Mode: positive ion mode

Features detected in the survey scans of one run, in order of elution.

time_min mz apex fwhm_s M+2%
0.09 241.886 1.0e1 6 -
0.16 117.937 2.3e1 27 -
0.16 182.964 1.6e1 4 -
0.20 163.940 1.1e1 5 -
0.22 139.967 9.4e0 3 -
0.23 111.025 1.3e1 4 -
0.25 186.961 2.8e1 9 -
0.25 143.959 2.2e1 4 -
0.27 114.969 1.1e1 11 -
0.30 139.018 1.0e1 4 -
0.30 112.957 1.5e1 5 -
0.30 142.963 1.2e1 12 -
0.31 118.942 1.7e1 8 -
0.31 182.960 1.0e1 5 -
0.36 107.957 1.1e1 3 -
0.38 130.970 3.7e1 5 -
0.39 195.912 1.1e1 5 -
0.41 258.886 1.1e1 9 -
0.41 112.959 1.8e1 3 -
0.43 186.957 2.6e1 6 -
0.44 128.952 3.6e1 8 -
0.49 113.965 4.6e1 17 -
0.55 117.933 2.5e1 5 -
0.56 142.959 1.1e1 6 -
0.58 145.936 1.9e1 4 -
0.58 139.026 9.1e0 6 -
0.60 114.968 1.1e1 10 -
0.61 117.937 2.6e1 5 -
0.61 107.953 1.1e1 6 -
0.63 112.958 9.7e0 6 -
0.64 128.953 3.6e1 11 -
0.67 143.958 2.7e1 7 -
0.68 146.168 2.3e1 4 -
0.70 441.870 4.9e1 2 -
0.70 412.921 4.0e1 4 -
0.70 557.853 3.3e1 3 -
0.70 115.990 3.1e1 4 -
0.70 450.891 2.7e1 3 -
0.70 226.989 2.6e1 3 -
0.70 297.943 2.3e1 2 -
0.70 156.015 2.0e1 4 -
0.70 302.899 1.6e1 4 -
0.70 218.980 1.2e1 3 -
0.71 526.903 4.7e1 3 -
0.71 117.947 4.1e1 3 -
0.71 674.822 3.8e1 3 -
0.71 105.005 3.8e1 4 -
0.71 702.782 3.7e1 2 -
0.71 612.886 3.7e1 3 -
0.71 525.902 3.4e1 3 -
0.71 123.041 3.3e1 4 -
0.71 130.019 2.6e1 4 -
0.71 116.985 2.4e1 3 -
0.71 475.784 2.2e1 3 -
0.71 185.963 2.1e1 4 -
0.71 497.907 1.9e1 3 -
0.71 756.836 1.7e1 3 -
0.72 215.914 5.0e1 4 -
0.72 300.901 5.0e1 2 -
0.72 152.040 3.9e1 3 -
0.72 244.868 3.1e1 4 -
0.72 556.849 2.9e1 4 -
0.72 483.857 2.7e1 3 -
0.72 498.906 2.2e1 2 -
0.72 151.952 1.9e1 4 -
0.72 424.873 1.2e1 4 -
0.73 100.024 4.4e1 4 -
0.73 133.000 3.8e1 4 -
0.73 149.955 3.2e1 4 -
0.73 555.853 2.9e1 4 -
0.74 101.029 9.1e0 3 -
0.77 1191.458 3.8e1 3 -
0.78 1520.305 5.3e1 2 -
0.78 1266.431 5.0e1 3 -
0.78 512.779 4.9e1 2 -
0.78 1350.411 4.7e1 2 -
0.78 1333.391 4.7e1 3 -
0.78 680.706 4.4e1 3 -
0.78 1234.428 4.4e1 4 -
0.78 1150.489 3.9e1 4 -
0.78 1621.261 3.8e1 2 -
0.79 1367.368 4.6e1 2 -
0.79 1318.393 4.4e1 3 -
0.79 1075.503 4.4e1 3 -
0.79 1486.327 3.8e1 3 -
0.79 1570.274 3.6e1 3 -
0.83 296.065 3.6e1 2 -
0.84 298.992 4.7e1 3 -
0.84 131.054 2.9e1 4 -
0.85 261.037 2.2e1 3 -
0.85 109.027 1.2e1 6 -
0.86 134.053 4.4e1 3 -
0.87 203.052 5.2e1 4 -
0.91 353.081 2.0e1 2 -
0.92 265.015 4.3e1 3 -
0.93 351.067 3.4e1 3 -
0.93 189.042 2.1e1 3 -
0.94 134.046 3.6e1 5 -
0.94 157.013 2.1e1 3 -
0.95 112.050 5.0e1 2 -
